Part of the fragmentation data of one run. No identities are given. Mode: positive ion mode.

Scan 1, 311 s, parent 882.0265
104.995 : 25; 186.993 : 25; 269.007 : 100; 269.016 : 25; 351.004 : 25; 432.990 : 75; 433.011 : 100; 433.034 : 50; 494.042 : 50; 514.996 : 50; 515.022 : 50; 524.019 : 50; 605.993 : 100; 606.031 : 75; 687.990 : 50; 688.067 : 50; 697.012 : 50; 697.061 : 50; 770.016 : 75; 778.991 : 50; 852.036 : 75; 861.001 : 75

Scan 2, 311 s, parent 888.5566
186.995 : 17; 269.000 : 100; 350.998 : 8; 433.014 : 52; 441.987 : 8; 442.008 : 8; 514.999 : 79; 515.047 : 12; 515.998 : 8; 523.980 : 8; 524.012 : 21; 597.008 : 21; 597.032 : 25; 605.996 : 21; 606.024 : 21; 607.021 : 8; 679.018 : 12; 688.012 : 26; 770.000 : 21; 770.039 : 21; 852.040 : 54; 852.085 : 21

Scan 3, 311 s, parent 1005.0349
268.996 : 69; 269.009 : 48; 351.004 : 24; 432.999 : 100; 433.017 : 36; 514.993 : 60; 596.995 : 24; 606.014 : 36; 606.052 : 24; 678.963 : 24; 679.037 : 24; 687.993 : 24; 688.023 : 24; 758.900 : 24; 758.927 : 36; 761.012 : 24; 761.027 : 24; 770.016 : 24; 770.039 : 36; 840.944 : 48; 851.983 : 36; 852.048 : 36

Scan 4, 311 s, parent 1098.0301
268.993 : 5; 433.008 : 8; 433.037 : 3; 514.987 : 5; 515.022 : 9; 515.041 : 5; 515.998 : 3; 524.022 : 8; 524.031 : 3; 597.012 : 3; 606.010 : 27; 679.018 : 3; 688.008 : 37; 761.039 : 5; 770.004 : 98; 852.007 : 96; 934.044 : 100; 934.121 : 4; 1016.009 : 37; 1016.049 : 31; 1025.014 : 5; 1098.014 : 12

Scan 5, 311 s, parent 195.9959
84.967 : 100

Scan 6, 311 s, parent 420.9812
104.991 : 53; 105.991 : 14; 124.937 : 7; 162.043 : 7; 164.928 : 20; 174.014 : 97; 175.016 : 87; 186.993 : 20; 187.993 : 14; 195.992 : 100; 197.002 : 89; 248.935 : 7; 256.008 : 14; 256.024 : 14; 256.985 : 92; 257.021 : 27; 269.005 : 7; 277.977 : 14; 277.996 : 27; 278.955 : 14; 279.002 : 76; 338.982 : 7

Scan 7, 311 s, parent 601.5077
186.993 : 100; 192.030 : 67; 268.991 : 100; 271.000 : 100; 272.016 : 33; 272.986 : 33; 274.020 : 67; 274.039 : 100; 277.993 : 67; 356.021 : 67; 356.045 : 33; 360.017 : 33; 429.981 : 33; 441.984 : 67; 442.005 : 33; 523.977 : 33; 524.009 : 33

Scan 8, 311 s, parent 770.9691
195.984 : 6; 268.993 : 12; 277.989 : 12; 278.988 : 12; 359.993 : 24; 360.996 : 24; 361.012 : 12; 442.005 : 64; 442.936 : 12; 442.960 : 18; 443.001 : 100; 523.980 : 30; 524.006 : 43; 524.939 : 18; 524.958 : 18; 525.000 : 94; 605.993 : 12; 606.990 : 36; 607.014 : 42; 688.963 : 12; 689.004 : 18; 689.026 : 18

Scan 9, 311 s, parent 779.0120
186.991 : 20; 269.000 : 40; 269.990 : 20; 284.972 : 20; 286.970 : 40; 324.039 : 20; 368.969 : 20; 368.988 : 40; 432.990 : 20; 433.011 : 40; 450.969 : 80; 451.011 : 80; 515.009 : 20; 516.001 : 20; 532.986 : 80; 533.006 : 80; 533.038 : 40; 615.003 : 100; 615.031 : 80; 696.953 : 20; 697.020 : 40

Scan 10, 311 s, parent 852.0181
186.997 : 3; 268.986 : 3; 269.014 : 5; 277.991 : 5; 278.005 : 5; 284.981 : 3; 359.990 : 5; 360.009 : 8; 360.033 : 3; 432.985 : 3; 432.999 : 5; 442.014 : 36; 514.983 : 3; 515.006 : 5; 515.028 : 3; 516.017 : 3; 524.015 : 100; 606.007 : 96; 688.019 : 48; 688.071 : 12; 769.981 : 7; 770.071 : 5

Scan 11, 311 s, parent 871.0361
187.004 : 22; 268.993 : 100; 270.013 : 18; 350.996 : 23; 433.005 : 69; 433.991 : 18; 441.999 : 13; 515.006 : 80; 516.020 : 25; 524.006 : 13; 570.038 : 13; 597.005 : 40; 597.046 : 18; 606.000 : 13; 678.989 : 22; 679.022 : 40; 680.018 : 13; 680.051 : 13; 687.990 : 13; 761.031 : 18; 843.011 : 24; 843.987 : 18

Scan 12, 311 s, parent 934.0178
268.991 : 3; 277.991 : 4; 359.993 : 5; 432.982 : 3; 433.005 : 4; 433.028 : 3; 441.999 : 21; 442.014 : 9; 514.999 : 6; 523.993 : 41; 530.983 : 3; 606.003 : 100; 679.015 : 3; 679.044 : 3; 687.938 : 2; 688.008 : 71; 770.008 : 49; 851.962 : 4; 851.983 : 8; 852.011 : 11; 852.114 : 3; 934.014 : 3

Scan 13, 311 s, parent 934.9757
432.999 : 22; 442.002 : 15; 442.029 : 22; 442.995 : 22; 514.996 : 15; 515.022 : 15; 523.977 : 15; 523.996 : 22; 524.031 : 30; 525.010 : 30; 525.052 : 15; 606.014 : 63; 606.048 : 15; 606.993 : 65; 687.997 : 30; 688.963 : 22; 689.004 : 100; 770.043 : 22; 771.003 : 66; 852.992 : 22; 853.037 : 30; 853.062 : 22

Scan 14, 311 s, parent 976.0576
187.003 : 27; 268.986 : 100; 269.000 : 69; 269.021 : 27; 270.006 : 27; 432.993 : 41; 434.009 : 27; 502.020 : 27; 514.987 : 55; 515.018 : 82; 516.008 : 41; 597.019 : 41; 605.983 : 27; 606.007 : 41; 606.031 : 27; 678.989 : 27; 689.004 : 27; 760.984 : 27; 761.035 : 27; 762.020 : 27; 843.011 : 27; 843.036 : 27

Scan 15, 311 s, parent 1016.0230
268.996 : 4; 432.996 : 4; 433.020 : 4; 433.982 : 4; 442.011 : 4; 515.006 : 8; 516.017 : 4; 523.983 : 8; 524.022 : 16; 524.048 : 4; 596.998 : 6; 597.036 : 4; 597.994 : 4; 605.979 : 14; 606.000 : 34; 678.993 : 4; 688.001 : 56; 761.019 : 6; 770.036 : 51; 852.011 : 100; 933.993 : 18; 934.053 : 13

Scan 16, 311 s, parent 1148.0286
268.996 : 50; 269.012 : 50; 351.999 : 50; 432.973 : 50; 433.011 : 50; 514.964 : 50; 514.987 : 100; 515.006 : 100; 597.022 : 50; 679.000 : 100; 679.026 : 50; 679.978 : 50; 680.004 : 50; 688.030 : 100; 760.996 : 50; 761.035 : 50; 762.035 : 100; 762.978 : 50; 819.964 : 50; 1005.974 : 100; 1006.972 : 100; 1087.951 : 100

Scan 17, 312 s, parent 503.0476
104.988 : 12; 104.998 : 12; 174.006 : 19; 174.021 : 43; 175.014 : 25; 187.003 : 25; 187.012 : 12; 195.986 : 19; 196.014 : 12; 196.997 : 25; 197.009 : 25; 256.031 : 25; 256.983 : 42; 257.017 : 25; 269.012 : 25; 278.015 : 96; 278.998 : 100; 326.962 : 12; 338.013 : 19; 339.037 : 25; 360.010 : 12; 361.018 : 12

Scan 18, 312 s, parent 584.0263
104.989 : 3; 160.033 : 2; 174.010 : 4; 174.025 : 2; 186.991 : 8; 195.998 : 8; 256.022 : 13; 269.001 : 19; 277.142 : 2; 277.999 : 100; 324.032 : 2; 324.052 : 2; 338.029 : 55; 358.923 : 2; 359.997 : 77; 419.999 : 4; 420.025 : 3; 432.997 : 2; 433.015 : 2; 442.006 : 56; 524.000 : 4

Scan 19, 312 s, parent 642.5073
104.992 : 67; 186.997 : 100; 187.009 : 67; 268.994 : 100; 277.989 : 33; 278.010 : 67; 338.021 : 33; 359.999 : 100; 432.983 : 33; 433.006 : 67; 441.988 : 67; 442.006 : 100; 442.009 : 33; 442.027 : 67; 515.026 : 33; 524.013 : 100; 525.021 : 33; 606.001 : 33

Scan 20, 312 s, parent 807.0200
104.989 : 21; 186.993 : 11; 187.996 : 11; 268.996 : 100; 324.042 : 11; 338.016 : 11; 406.043 : 11; 420.011 : 11; 432.997 : 42; 433.041 : 11; 442.015 : 21; 514.972 : 21; 514.991 : 11; 515.007 : 42; 515.016 : 32; 515.986 : 11; 524.016 : 32; 583.029 : 11; 605.984 : 21; 606.015 : 42; 606.970 : 21; 689.005 : 21

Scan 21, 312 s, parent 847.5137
186.993 : 40; 269.005 : 91; 271.000 : 27; 274.030 : 27; 351.004 : 27; 356.027 : 27; 433.003 : 100; 515.004 : 54; 515.042 : 27; 520.029 : 40; 524.013 : 27; 597.013 : 27; 602.026 : 27; 602.078 : 27; 605.994 : 54; 606.029 : 27; 606.043 : 27; 624.024 : 27; 624.052 : 27; 687.998 : 40; 688.024 : 27; 770.018 : 54

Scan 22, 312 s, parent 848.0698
269.008 : 63; 274.035 : 25; 356.022 : 34; 356.045 : 25; 430.031 : 17; 432.991 : 25; 433.024 : 34; 438.026 : 34; 460.000 : 17; 515.013 : 42; 520.003 : 33; 520.035 : 100; 520.064 : 33; 542.002 : 33; 542.028 : 47; 594.019 : 34; 602.009 : 25; 602.033 : 42; 602.078 : 33; 624.003 : 25; 624.028 : 61; 706.036 : 25

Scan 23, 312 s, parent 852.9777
268.987 : 16; 269.003 : 16; 359.991 : 16; 433.012 : 49; 441.991 : 32; 442.012 : 49; 442.999 : 32; 443.017 : 65; 443.040 : 16; 514.994 : 16; 515.029 : 16; 523.981 : 32; 524.000 : 32; 524.039 : 16; 524.972 : 49; 525.014 : 65; 606.012 : 81; 606.032 : 65; 607.008 : 100; 688.990 : 49; 689.057 : 49; 770.989 : 32

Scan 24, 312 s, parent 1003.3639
268.987 : 50; 269.001 : 100; 433.000 : 100; 515.007 : 100; 515.032 : 75; 516.005 : 50; 596.999 : 75; 678.983 : 50; 679.020 : 50; 680.009 : 75; 680.038 : 50; 689.012 : 50; 756.991 : 50; 760.994 : 50; 761.060 : 50; 842.977 : 75; 843.021 : 50; 844.001 : 75; 852.025 : 50; 852.038 : 75; 861.003 : 50; 934.025 : 50

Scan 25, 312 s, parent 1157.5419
433.003 : 27; 514.984 : 27; 515.010 : 41; 678.983 : 27; 679.034 : 27; 734.062 : 27; 761.025 : 27; 769.990 : 27; 770.029 : 27; 842.989 : 41; 843.025 : 41; 843.054 : 27; 851.968 : 27; 852.025 : 85; 925.028 : 68; 934.033 : 100; 934.068 : 67; 1016.011 : 54; 1016.047 : 41; 1098.002 : 54; 1098.044 : 86; 1098.095 : 41

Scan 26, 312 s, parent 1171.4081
268.992 : 6; 351.002 : 2; 433.009 : 11; 515.010 : 47; 516.009 : 3; 597.016 : 20; 598.009 : 2; 598.037 : 2; 679.009 : 40; 680.016 : 4; 761.025 : 31; 762.018 : 3; 843.021 : 100; 844.029 : 9; 925.015 : 27; 925.998 : 4; 1007.028 : 38; 1008.027 : 8; 1089.034 : 8; 1090.012 : 4

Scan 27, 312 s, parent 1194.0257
268.994 : 13; 432.994 : 27; 433.006 : 13; 514.984 : 27; 515.016 : 67; 516.034 : 40; 596.975 : 13; 597.010 : 40; 678.976 : 40; 678.990 : 54; 679.027 : 67; 679.049 : 27; 761.017 : 54; 843.025 : 100; 844.001 : 27; 924.981 : 27; 925.058 : 54; 1006.979 : 40; 1007.055 : 67; 1008.009 : 27; 1089.038 : 27; 1171.073 : 40

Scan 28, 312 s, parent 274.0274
162.020 : 100; 192.015 : 46; 192.032 : 62; 192.044 : 16

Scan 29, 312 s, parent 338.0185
104.995 : 14; 173.492 : 3; 174.014 : 100; 195.998 : 47

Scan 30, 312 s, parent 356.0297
62.980 : 5; 162.012 : 68; 174.001 : 5; 183.990 : 5; 184.004 : 5; 192.021 : 100; 214.009 : 5

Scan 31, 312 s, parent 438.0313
104.985 : 3; 144.002 : 3; 161.998 : 3; 162.014 : 12; 184.000 : 3; 192.021 : 100; 214.005 : 6; 265.997 : 3; 274.007 : 6; 274.035 : 18; 296.008 : 3

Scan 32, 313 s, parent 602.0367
104.985 : 2; 186.991 : 5; 192.023 : 60; 214.005 : 7; 214.013 : 2; 265.999 : 5; 268.994 : 7; 269.012 : 2; 274.032 : 100; 295.984 : 2; 295.999 : 7; 296.023 : 12; 347.996 : 7; 354.933 : 5; 356.035 : 57; 377.989 : 2; 378.008 : 10; 429.994 : 10; 430.017 : 5; 438.000 : 2; 460.009 : 7; 460.036 : 5

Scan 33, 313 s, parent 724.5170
104.995 : 33; 186.991 : 67; 187.998 : 33; 268.966 : 33; 269.008 : 100; 350.991 : 33; 351.020 : 33; 432.994 : 67; 441.976 : 33; 442.032 : 33; 514.975 : 33; 514.997 : 33; 515.032 : 33; 524.029 : 67; 597.006 : 33; 605.984 : 67; 606.018 : 67; 688.002 : 33

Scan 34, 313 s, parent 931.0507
268.994 : 80; 269.010 : 40; 356.024 : 40; 357.019 : 40; 432.994 : 100; 433.024 : 40; 514.978 : 40; 515.004 : 100; 515.032 : 60; 515.999 : 40; 516.047 : 40; 521.036 : 40; 542.015 : 40; 597.016 : 60; 598.019 : 40; 602.040 : 60; 602.067 : 40; 603.030 : 80; 606.001 : 40; 625.008 : 60; 677.007 : 40; 679.031 : 60

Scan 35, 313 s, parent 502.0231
104.994 : 12; 105.002 : 5; 160.030 : 9; 172.972 : 2; 174.014 : 45; 186.995 : 22; 187.996 : 2; 195.994 : 30; 242.033 : 2; 254.984 : 5; 255.970 : 2; 256.013 : 35; 256.067 : 2; 268.994 : 12; 270.002 : 5; 277.121 : 2; 278.001 : 100; 324.029 : 2; 324.060 : 2; 338.034 : 16; 360.005 : 26; 420.054 : 2

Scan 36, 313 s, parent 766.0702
186.991 : 9; 187.001 : 13; 192.027 : 13; 269.005 : 29; 272.010 : 9; 274.025 : 38; 356.038 : 97; 378.022 : 17; 432.994 : 22; 438.041 : 59; 460.018 : 30; 511.995 : 27; 515.000 : 17; 520.042 : 100; 542.005 : 91; 594.043 : 13; 602.002 : 41; 602.012 : 25; 602.050 : 38; 602.068 : 21; 624.024 : 22; 675.980 : 13

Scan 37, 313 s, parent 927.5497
186.995 : 16; 269.001 : 61; 270.009 : 20; 351.002 : 15; 433.000 : 67; 434.015 : 36; 435.005 : 56; 436.005 : 15; 515.000 : 100; 516.002 : 76; 517.018 : 92; 518.018 : 39; 597.006 : 31; 598.009 : 39; 599.020 : 51; 600.007 : 27; 600.045 : 20; 679.012 : 22; 680.005 : 19; 681.028 : 32; 682.015 : 23; 763.042 : 17

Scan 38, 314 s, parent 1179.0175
268.994 : 42; 269.012 : 37; 433.015 : 43; 448.973 : 21; 515.020 : 100; 515.045 : 21; 597.003 : 51; 597.023 : 43; 679.005 : 35; 680.020 : 21; 761.013 : 39; 761.048 : 28; 842.997 : 78; 843.042 : 41; 843.070 : 35; 924.985 : 78; 948.961 : 43; 1007.028 : 53; 1007.077 : 35; 1031.004 : 35; 1088.987 : 28; 1112.991 : 35

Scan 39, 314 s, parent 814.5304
104.997 : 9; 187.001 : 30; 269.003 : 100; 270.013 : 16; 292.962 : 9; 351.012 : 13; 374.962 : 9; 433.003 : 52; 434.015 : 11; 434.030 : 9; 456.967 : 7; 456.988 : 7; 515.000 : 20; 516.027 : 9; 538.970 : 12; 538.999 : 12; 620.988 : 14; 702.984 : 29; 703.983 : 7; 784.984 : 23; 785.028 : 15; 785.985 : 14

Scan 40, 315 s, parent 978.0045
186.995 : 7; 268.996 : 74; 350.980 : 6; 350.996 : 9; 433.000 : 84; 434.024 : 6; 515.013 : 100; 515.992 : 4; 516.008 : 6; 597.005 : 37; 620.960 : 4; 620.984 : 7; 679.045 : 23; 702.962 : 11; 760.977 : 6; 761.012 : 13; 761.067 : 6; 784.973 : 23; 785.000 : 12; 843.037 : 18; 866.979 : 44; 948.981 : 59

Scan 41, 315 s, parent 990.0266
104.986 : 7; 186.989 : 20; 268.994 : 100; 270.013 : 7; 350.975 : 7; 351.001 : 13; 351.017 : 7; 433.011 : 62; 433.997 : 13; 515.006 : 52; 538.937 : 7; 596.995 : 13; 620.981 : 13; 702.988 : 20; 743.956 : 13; 743.982 : 20; 784.977 : 26; 825.971 : 20; 826.008 : 13; 866.917 : 13; 866.963 : 13; 949.033 : 20

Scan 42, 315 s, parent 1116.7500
187.003 : 10; 268.996 : 49; 432.997 : 58; 515.009 : 100; 516.008 : 18; 597.012 : 43; 598.012 : 12; 679.034 : 47; 680.048 : 10; 761.009 : 47; 762.036 : 10; 843.008 : 77; 844.029 : 16; 844.061 : 10; 924.984 : 31; 925.031 : 44; 926.014 : 15; 926.040 : 24; 1007.040 : 49; 1008.057 : 25; 1088.968 : 11; 1089.033 : 29

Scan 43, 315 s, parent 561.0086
104.989 : 13; 151.000 : 57; 160.037 : 4; 172.972 : 13; 172.977 : 9; 186.993 : 9; 187.005 : 9; 233.000 : 13; 233.015 : 9; 233.052 : 17; 254.977 : 13; 254.993 : 13; 255.031 : 4; 268.987 : 17; 269.014 : 4; 315.006 : 100; 315.056 : 13; 336.985 : 44; 337.045 : 9; 396.988 : 4; 397.052 : 9; 418.980 : 13

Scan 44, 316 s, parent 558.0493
104.992 : 14; 105.991 : 1; 106.994 : 1; 148.036 : 69; 186.997 : 18; 187.996 : 4; 189.007 : 4; 190.001 : 1; 230.030 : 22; 269.001 : 30; 269.981 : 3; 270.002 : 10; 270.027 : 1; 271.007 : 8; 272.003 : 3; 311.056 : 1; 311.083 : 1; 311.988 : 1; 312.043 : 100; 350.991 : 1; 353.002 : 3; 434.993 : 3

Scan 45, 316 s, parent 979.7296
104.988 : 3; 186.999 : 8; 269.003 : 53; 269.997 : 2; 351.012 : 10; 433.009 : 59; 434.006 : 6; 434.033 : 4; 515.010 : 100; 516.008 : 12; 570.058 : 2; 597.002 : 39; 598.019 : 5; 679.004 : 42; 680.019 : 5; 761.024 : 33; 762.021 : 5; 843.017 : 50; 844.025 : 8; 925.027 : 22; 925.989 : 2; 926.036 : 3

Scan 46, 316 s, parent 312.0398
148.031 : 100

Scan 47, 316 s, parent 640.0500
104.991 : 11; 104.999 : 8; 148.030 : 14; 186.995 : 20; 188.003 : 8; 189.005 : 5; 230.037 : 5; 268.998 : 50; 270.002 : 24; 271.002 : 15; 271.996 : 5; 312.041 : 100; 351.009 : 11; 352.000 : 5; 394.045 : 5; 433.000 : 16; 433.017 : 14; 434.003 : 8; 434.021 : 8; 434.041 : 5; 435.008 : 8; 436.014 : 5

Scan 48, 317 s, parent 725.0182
104.992 : 7; 150.997 : 15; 187.003 : 7; 232.989 : 7; 254.979 : 7; 268.994 : 22; 315.004 : 66; 336.983 : 22; 397.004 : 15; 397.047 : 15; 397.063 : 36; 418.995 : 100; 433.009 : 15; 478.989 : 36; 479.054 : 15; 500.995 : 67; 501.042 : 22; 561.026 : 22; 561.049 : 15; 582.971 : 15; 583.008 : 29; 583.035 : 36

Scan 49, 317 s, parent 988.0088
104.988 : 14; 186.991 : 19; 269.001 : 93; 351.004 : 19; 433.000 : 63; 434.012 : 19; 515.016 : 100; 516.005 : 14; 558.024 : 14; 596.992 : 25; 597.026 : 34; 597.047 : 14; 678.993 : 31; 679.015 : 36; 679.048 : 14; 679.975 : 14; 680.012 : 14; 761.005 : 24; 843.004 : 34; 843.045 : 24; 925.048 : 19; 948.951 : 19

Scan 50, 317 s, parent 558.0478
104.991 : 13; 105.997 : 3; 148.035 : 95; 186.997 : 26; 187.990 : 2; 187.997 : 5; 188.993 : 4; 189.008 : 4; 230.036 : 20; 268.991 : 42; 270.008 : 10; 271.011 : 10; 271.995 : 4; 273.002 : 2; 311.066 : 2; 312.040 : 100; 351.001 : 3; 352.994 : 2; 353.013 : 2; 432.988 : 2; 435.005 : 3; 436.016 : 2

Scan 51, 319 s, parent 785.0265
104.994 : 3; 128.952 : 7; 186.997 : 6; 269.001 : 8; 292.960 : 60; 374.967 : 43; 456.961 : 73; 537.301 : 1; 538.970 : 100; 620.974 : 41; 702.965 : 10; 726.929 : 1

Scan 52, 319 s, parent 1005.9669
268.996 : 40; 269.005 : 60; 432.997 : 60; 433.011 : 60; 433.032 : 60; 514.971 : 40; 515.013 : 100; 538.957 : 40; 620.984 : 40; 676.933 : 40; 676.974 : 60; 677.925 : 60; 677.965 : 40; 679.037 : 40; 759.947 : 79; 759.978 : 40; 840.896 : 40; 840.974 : 40; 841.952 : 100; 841.976 : 79; 923.967 : 60; 924.006 : 79

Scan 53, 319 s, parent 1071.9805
269.001 : 100; 351.004 : 20; 433.008 : 79; 515.006 : 61; 516.021 : 15; 597.005 : 15; 597.060 : 15; 702.980 : 15; 761.028 : 15; 784.957 : 15; 785.012 : 15; 825.955 : 20; 825.988 : 37; 843.000 : 15; 866.983 : 35; 867.029 : 20; 908.006 : 31; 908.040 : 20; 948.990 : 39; 1030.953 : 25; 1030.976 : 25; 1031.007 : 41

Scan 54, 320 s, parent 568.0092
104.992 : 100; 128.958 : 23; 158.020 : 3; 186.997 : 95; 187.997 : 2; 268.153 : 3; 268.164 : 2; 268.185 : 2; 269.000 : 94; 269.046 : 2; 269.994 : 3; 292.957 : 96; 293.963 : 5; 293.973 : 2; 322.033 : 3; 374.961 : 62; 433.017 : 5; 433.037 : 3; 456.963 : 47; 457.973 : 5; 537.287 : 3; 538.975 : 35

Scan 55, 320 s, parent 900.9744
292.971 : 19; 408.970 : 28; 432.993 : 19; 433.022 : 38; 490.930 : 19; 490.964 : 47; 490.983 : 28; 515.005 : 28; 515.025 : 28; 538.975 : 19; 572.940 : 38; 572.963 : 100; 573.007 : 19; 594.922 : 19; 654.943 : 47; 654.972 : 59; 676.925 : 28; 736.964 : 56; 758.896 : 19; 758.919 : 19; 758.943 : 28; 818.950 : 19

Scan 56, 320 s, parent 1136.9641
374.972 : 6; 432.981 : 6; 433.008 : 12; 514.990 : 6; 515.012 : 18; 515.031 : 6; 515.969 : 6; 726.909 : 18; 761.046 : 12; 784.952 : 18; 784.999 : 12; 808.919 : 12; 890.907 : 34; 972.911 : 50; 972.964 : 92; 973.008 : 32; 973.038 : 18; 1013.927 : 12; 1054.944 : 100; 1054.967 : 50; 1055.040 : 12; 1136.958 : 34

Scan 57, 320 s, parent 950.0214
186.997 : 5; 268.989 : 9; 269.007 : 15; 292.957 : 6; 374.959 : 8; 375.972 : 4; 456.969 : 9; 456.996 : 4; 457.952 : 5; 538.956 : 26; 539.974 : 25; 620.962 : 45; 621.985 : 57; 702.964 : 43; 703.974 : 100; 784.971 : 31; 785.984 : 92; 866.940 : 4; 866.965 : 9; 867.002 : 6; 867.992 : 51; 950.010 : 7

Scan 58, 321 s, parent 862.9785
226.100 : 25; 268.987 : 100; 269.008 : 75; 284.951 : 25; 284.968 : 75; 292.948 : 50; 366.967 : 25; 374.954 : 25; 432.994 : 50; 448.961 : 25; 448.985 : 25; 494.015 : 25; 514.985 : 50; 514.997 : 50; 515.993 : 25; 516.012 : 25; 530.959 : 25; 530.985 : 25; 532.984 : 50; 534.998 : 25; 538.977 : 25; 596.986 : 25

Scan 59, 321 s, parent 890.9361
268.996 : 24; 316.915 : 12; 351.010 : 12; 398.920 : 12; 432.980 : 12; 433.012 : 36; 434.018 : 12; 480.920 : 24; 501.011 : 12; 515.010 : 24; 562.878 : 12; 562.912 : 47; 562.938 : 47; 562.972 : 24; 562.985 : 12; 644.939 : 94; 726.919 : 100; 726.991 : 47; 808.894 : 24; 808.926 : 36; 808.978 : 47; 845.941 : 24

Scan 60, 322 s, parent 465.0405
118.968 : 11; 136.936 : 5; 219.042 : 100; 219.102 : 5; 241.013 : 11; 301.036 : 16; 301.066 : 11; 323.016 : 5

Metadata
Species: Homo sapiens
Acquired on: ABI Sciex 6600 TripleTOF
Study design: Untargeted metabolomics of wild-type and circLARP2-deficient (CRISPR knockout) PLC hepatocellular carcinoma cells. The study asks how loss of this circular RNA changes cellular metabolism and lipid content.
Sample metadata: material: Cultured cells; genotype: circLARP2 knockout; strain: PLC/PRF/5 (PLC) hepatocellular carcinoma cell line; chromatography: HILIC; ACQUITY UPLC BEH Amide (100 x 2.1mm,1.7um)
Dataset: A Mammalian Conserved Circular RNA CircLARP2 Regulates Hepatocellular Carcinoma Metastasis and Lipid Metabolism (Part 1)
